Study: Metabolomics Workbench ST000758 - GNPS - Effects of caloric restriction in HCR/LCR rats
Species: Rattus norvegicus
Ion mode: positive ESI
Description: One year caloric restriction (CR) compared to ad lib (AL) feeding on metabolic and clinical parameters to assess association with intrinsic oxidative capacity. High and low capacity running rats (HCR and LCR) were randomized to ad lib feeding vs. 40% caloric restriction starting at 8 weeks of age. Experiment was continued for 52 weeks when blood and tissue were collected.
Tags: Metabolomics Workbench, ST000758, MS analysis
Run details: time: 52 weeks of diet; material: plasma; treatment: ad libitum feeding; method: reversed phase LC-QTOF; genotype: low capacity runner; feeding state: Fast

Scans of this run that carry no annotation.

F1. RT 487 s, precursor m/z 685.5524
MZ,Height
369.3501,100
685.5536,71
430.0887,47
317.2099,26
341.0180,24
429.0870,23
342.0175,21
355.0698,17
356.0695,15
221.0836,8
535.4151,5
360.0276,5
401.9864,5
668.5937,4
266.9987,4
281.0513,4
243.2104,4
161.1317,4

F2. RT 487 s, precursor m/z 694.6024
MZ,Height
579.5330,100
369.3498,63
659.5397,13
677.5388,8
326.2307,7
370.3519,7
692.3384,6
309.2093,5
325.2121,5
407.2525,5
677.5618,4
161.1315,4
383.3220,4

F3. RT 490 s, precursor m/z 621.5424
MZ,Height
603.5910,100
370.3562,79
369.3531,33
262.2506,25
603.5404,22
604.4781,18
621.5397,17
263.2568,17
585.5764,12
235.1341,11
603.5100,8
251.2554,7
339.2898,6
604.4515,5
604.5325,5
603.4676,5
149.1328,5
509.1629,4

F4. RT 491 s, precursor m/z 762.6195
MZ,Height
762.6135,100
489.3563,34
745.5927,25
463.3402,17
577.5170,16
369.3512,9
184.0737,6
603.5308,4
339.2879,1

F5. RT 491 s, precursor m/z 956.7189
MZ,Height
956.7117,100
921.7271,25
903.7395,24
575.5004,4
939.7289,3
896.6628,2
657.4965,2
683.4449,2
939.6797,1
650.6388,1
576.4980,1
605.5313,1
577.5054,1
641.4819,1
602.5215,1
939.6529,1
903.7861,1

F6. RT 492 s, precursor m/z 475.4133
MZ,Height
419.3514,100
149.0609,75
475.4117,55
107.0495,35
167.0704,26
163.1107,25
205.1223,12
363.1819,6
147.0748,5

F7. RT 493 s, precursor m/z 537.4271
MZ,Height
369.3522,100
282.0452,5
259.2440,4
81.0729,4
257.2211,4
243.2111,4
149.1310,4

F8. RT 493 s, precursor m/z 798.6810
MZ,Height
780.6652,100
798.6747,98
618.6162,38
264.2704,19
465.3541,16
391.2823,11
439.3391,9
600.6100,9
577.5159,9
369.3532,8
763.6249,8
636.6282,6
605.5405,5

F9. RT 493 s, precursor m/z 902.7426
MZ,Height
902.7410,100
867.7072,25
815.6985,21
743.5795,11
613.4812,9
573.4862,9
885.7153,9
849.6993,6
587.4656,6
611.4669,4
589.4801,4
629.4760,4
575.4991,3
184.0737,3
489.3570,2
277.2163,2
491.3779,1
753.6023,1
884.7219,1

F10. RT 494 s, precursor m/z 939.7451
MZ,Height
391.2836,100
392.2872,73
549.5063,52
548.5041,44
475.4127,36
476.4168,31
149.0232,21
420.3563,19
419.3457,17
279.1597,11
904.7298,8
532.4890,8
922.6465,7
578.5145,6
167.0323,6
921.6846,6
370.3571,5
575.4946,5
922.6932,5
369.3520,5
261.1472,5
666.4834,4
922.7466,4
904.7036,4
641.3763,4

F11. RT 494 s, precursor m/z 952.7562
MZ,Height
952.7505,100
917.7188,23
899.7111,19
575.5029,19
793.5919,4
661.4793,4
613.4797,4
935.7302,4
637.4847,4
623.5016,2
635.4680,2
615.4921,2
589.4841,1
601.5120,1
803.6224,1
577.5144,1
819.6491,1
277.2149,1
591.4874,1
573.4831,1
935.6865,1
643.4620,1

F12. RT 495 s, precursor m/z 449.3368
MZ,Height
449.3357,100
59.0628,83
410.3271,17
59.0856,5

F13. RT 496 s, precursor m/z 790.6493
MZ,Height
790.6432,100
517.3876,11
491.3709,11
493.3871,9
184.0737,6
601.5178,6
773.6155,5
575.5023,4
603.5311,3
773.6422,3
755.6234,2
369.3546,2
772.6497,1
467.3739,1
88.1128,1
629.5493,1
519.3978,1
185.0799,1
491.8093,1
397.3730,1
490.3536,1
503.3740,1
489.3421,1
605.5360,1

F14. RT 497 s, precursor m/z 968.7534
MZ,Height
968.7504,100
933.7169,17
575.5035,14
577.5196,9
951.7231,9
601.5207,5
695.4821,5
915.6989,4
677.4719,4
669.4701,2
635.4760,2
603.5270,2
599.4919,1
651.4664,1
915.7377,1
653.4894,1
671.4906,1
576.4906,1
599.5241,1
910.7153,1
930.7543,1
501.3497,1
676.4480,1
339.2882,1
669.4922,1

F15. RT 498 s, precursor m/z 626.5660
MZ,Height
591.5336,100
626.5696,24
327.2898,13
339.2893,11
369.3513,6

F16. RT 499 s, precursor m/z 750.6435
MZ,Height
397.3826,100
369.3510,31
383.3661,18
697.5883,13
715.5960,12
733.5783,8
301.2151,5

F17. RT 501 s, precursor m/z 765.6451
MZ,Height
765.6371,100
492.3760,11
398.3858,11
578.5227,10
466.3593,9
397.3829,7
748.5995,7
604.5364,7
465.3566,6
491.3728,6
369.3521,5
370.3568,5
580.5392,4
730.5829,3
351.2169,3
463.3396,3
464.3387,2
577.5150,2
468.3756,2
467.3731,2
333.2050,1
352.2268,1
727.5635,1
603.5289,1
59.0636,1
334.2099,1
161.1336,1
369.2099,1

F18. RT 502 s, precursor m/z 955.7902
MZ,Height
920.7368,100
902.7296,89
938.7413,18
578.5162,15
602.5199,14
576.5031,13
664.4975,11
577.5139,10
604.5350,10
640.4960,9
796.6129,9
601.5200,8
626.5172,8
638.4798,7
937.7525,7
663.4919,7
603.5258,7
636.4647,6
639.4922,5
806.6342,5
646.4922,5
575.4921,5
614.4825,4
637.4672,4
618.5182,4
615.4917,4

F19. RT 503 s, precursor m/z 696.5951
MZ,Height
369.3519,100
696.5875,71
661.5544,14
367.3368,11
679.5573,9
293.2115,6

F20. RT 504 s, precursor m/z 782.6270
MZ,Height
782.6367,100
369.3509,94
184.0738,10
705.5769,8
397.3859,7
747.6225,6
565.4642,5
765.6115,5
509.3717,4
319.2272,4

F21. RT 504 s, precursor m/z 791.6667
MZ,Height
791.6568,100
774.6317,22
518.3910,15
492.3769,11
517.3875,6
491.3752,6
578.5184,6
88.1145,5
184.0732,3
604.5417,2
517.4092,2
369.3567,2
577.5137,1
494.3977,1
789.0906,1
493.3825,1
630.5497,1
789.1185,1

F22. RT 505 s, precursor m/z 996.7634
MZ,Height
961.7213,100
979.7346,57
603.5367,34
943.7543,17
697.5034,16
627.5334,11
603.5099,11
575.5020,10
653.4717,9
671.4909,9
655.4958,8
978.7919,8
679.4821,8
681.5118,7
604.5453,6
677.4894,6
369.3546,6
601.5169,6
88.1132,5
601.5339,5
936.6329,5
291.2351,5
849.6555,5
339.2872,5
369.3638,4
629.5423,4
661.4724,4
643.5096,4

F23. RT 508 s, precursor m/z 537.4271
MZ,Height
369.3507,100
537.4351,16

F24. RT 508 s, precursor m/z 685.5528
MZ,Height
369.3513,100
685.5530,97
317.2112,44
667.6395,8
535.4166,5

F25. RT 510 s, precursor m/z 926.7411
MZ,Height
926.7395,100
629.4762,54
599.5019,22
909.7159,15
891.7011,14
575.5001,12
293.2109,7
627.4601,5
631.4922,4
635.4702,4
573.4869,3

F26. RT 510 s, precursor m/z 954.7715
MZ,Height
954.7684,100
919.7330,32
901.7228,21
577.5165,21
663.4961,6
795.6105,6
615.4961,5
637.4811,4
937.7486,4
625.5143,3
601.5214,3
639.4932,3
575.4980,2
589.4802,2
936.7557,2
576.5056,2
603.5230,2
805.6271,2
599.4942,1
339.2878,1

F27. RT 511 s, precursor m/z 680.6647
MZ,Height
369.3522,100
663.4498,52
663.5674,38
680.6613,26
295.2265,21
607.3898,16
551.3267,12
495.2680,12
277.2165,7
439.1987,4

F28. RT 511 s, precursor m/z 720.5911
MZ,Height
369.3506,100
720.5862,51
685.5510,14
703.5624,12
335.2217,7
317.2114,6
579.5357,4

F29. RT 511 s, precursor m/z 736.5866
MZ,Height
369.3512,100
736.5843,58
701.5450,14
333.2052,6
719.5590,6
351.2153,5

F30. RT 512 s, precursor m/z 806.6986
MZ,Height
102.1285,100
88.1132,48
746.5939,32
577.5159,24
369.3565,23
789.6492,22
771.6584,18
184.0714,18
533.4120,16
505.3832,13
789.6302,13
507.4033,13
532.4146,11
746.6213,11
804.0991,9
771.6263,8
506.3951,7
788.6389,7
509.3808,6
475.3563,6
399.2530,6
339.2895,5
430.3333,5
508.4012,5
505.3367,5
370.3488,4
403.2820,4

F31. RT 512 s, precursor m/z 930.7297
MZ,Height
895.7347,100
613.4797,60
771.6100,58
615.4954,45
601.5166,40
877.7220,28
489.3548,13
577.5160,11
781.6295,8
913.7333,7
491.3721,6
277.2155,6
795.6442,5
912.7585,4

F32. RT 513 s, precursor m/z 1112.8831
MZ,Height
369.3501,100
722.6045,92
1112.8677,40
687.5671,23
1095.7122,18
319.2272,15
301.2162,5

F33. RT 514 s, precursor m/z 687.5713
MZ,Height
369.3510,100
687.5704,83
319.2269,18
669.5576,7
301.2155,5

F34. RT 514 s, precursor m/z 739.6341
MZ,Height
739.6294,100
370.3545,22
369.3511,19
59.0632,8
704.5617,1
161.1324,1
147.1159,1
606.5518,1
722.5698,1

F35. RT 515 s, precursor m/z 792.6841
MZ,Height
792.6747,100
493.3882,20
88.1137,14
603.5339,11
519.4043,9
491.3725,6
577.5212,4
495.4044,3
775.6413,3
369.3465,1

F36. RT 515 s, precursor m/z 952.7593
MZ,Height
952.7505,100
575.4995,27
917.7154,18
661.4791,7
599.4969,6
935.7250,6
601.5155,6
899.7063,6
637.4755,5
655.4935,3
577.5198,3
679.4874,3
625.5142,3
635.4612,2
629.4725,2
606.4800,2
293.2100,2
607.4766,2
653.4712,1
605.4746,1
631.4941,1
934.7476,1

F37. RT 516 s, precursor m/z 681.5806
MZ,Height
681.5903,100
369.3521,80
664.4592,46
370.3564,38
664.5682,24
608.3957,17
552.3318,13
295.2268,11
663.5552,6
313.2313,6
296.2345,6
495.2686,4
278.2209,4
384.3130,4
496.2710,4
287.2704,3

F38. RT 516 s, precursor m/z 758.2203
MZ,Height
758.2203,100
503.1047,14
281.0515,13
429.0865,9
341.0176,8
415.0360,6
355.0700,6
221.0849,3
299.0615,3
184.0728,2
369.3521,1
326.9668,1
359.0280,1
295.1032,1
147.0660,1
267.0006,1
207.0326,1
225.0427,1
149.0447,1

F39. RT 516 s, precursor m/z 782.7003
MZ,Height
369.3511,100
102.1289,83
184.0733,45
88.1130,18
397.3820,18
747.6354,16
370.3491,11
607.5543,11
747.5956,11
367.3365,10
765.6448,9
482.3565,7
687.5500,6
780.1174,6
606.5457,6
780.1751,6
481.3756,6
301.2171,6
607.5149,5
479.3344,5
669.5519,5
483.3728,4
509.4132,4
705.5688,4
579.5318,4
480.3437,4
577.5223,4

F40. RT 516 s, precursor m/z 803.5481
MZ,Height
803.5490,100
375.1843,35
413.2665,17
357.1751,15
786.6333,12
184.0739,10
369.3489,8
530.3900,5
552.5116,5
393.1945,5
551.5057,4
743.6164,3
504.3708,3
743.5765,3
185.0775,3
743.5377,2
529.3829,2
800.9833,2
785.6573,2
435.2053,2
370.3536,2
768.6345,2
179.0403,1

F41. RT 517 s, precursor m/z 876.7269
MZ,Height
876.7245,100
603.4613,46
605.4749,38
549.4869,38
631.4921,31
577.4453,23
859.6985,19
293.2116,16
841.6907,5

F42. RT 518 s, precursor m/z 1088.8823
MZ,Height
698.6049,100
369.3524,96
663.5705,20
295.2258,11
1028.7522,4

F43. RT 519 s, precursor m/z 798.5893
MZ,Height
391.2838,100
149.0233,16
369.3504,11
279.1589,10
605.5495,10
167.0339,5
763.6379,5

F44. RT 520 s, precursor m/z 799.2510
MZ,Height
799.2463,100
391.2847,72
392.2862,55
149.0218,19
369.3515,12
184.0741,11
59.0634,9
279.1579,7
167.0326,7
370.3562,5
717.5658,5
543.4006,5
782.5777,4
261.1460,4
606.5513,4
698.5596,4
150.0268,3
781.5392,3
280.1647,3

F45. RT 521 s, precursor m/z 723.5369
MZ,Height
370.3557,100
369.3517,76
688.5737,12
706.5826,9
319.2265,5
670.5618,5
723.5289,5

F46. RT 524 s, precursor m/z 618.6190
MZ,Height
618.6157,100
264.2682,45
600.6033,10
282.2799,6
252.2679,4
588.6094,2
250.2540,2

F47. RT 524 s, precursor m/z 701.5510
MZ,Height
701.5455,100
370.3518,17
371.3563,15
369.3512,12
333.2034,8
372.3617,7
666.5773,6
383.3642,2
648.5721,2
277.2154,1
295.2249,1
278.2173,1
175.1475,1
147.1169,1

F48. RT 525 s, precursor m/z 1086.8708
MZ,Height
369.3499,100
696.5895,60
1086.8596,57
679.5627,36
311.2213,20
293.2113,13
391.2835,4

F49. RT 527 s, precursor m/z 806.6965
MZ,Height
806.6967,100
102.1291,23
505.3871,4
507.4030,4
184.0745,3
533.4197,2
479.3759,2
789.6591,2
789.6346,1
617.5507,1
746.5952,1
605.5572,1
88.1128,1
369.3491,1

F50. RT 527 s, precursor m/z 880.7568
MZ,Height
880.7560,100
589.4809,47
845.7227,24
551.5048,24
721.5945,17
277.2163,4
863.6771,3
827.7129,3
507.4072,3
369.3484,2
862.7590,2
467.3698,2

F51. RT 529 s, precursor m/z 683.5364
MZ,Height
683.5337,100
665.6650,44
369.3519,29
370.3506,8
383.3359,7
647.6559,5
371.3634,5
315.2006,4
647.7009,3
367.3508,3
282.2787,3
318.3049,3
666.5989,3
147.1141,3
578.5153,3
175.1483,2
287.2788,2
438.3679,2
384.3198,2
666.4622,2
370.3712,2
161.1350,2
300.2929,2
296.2939,2
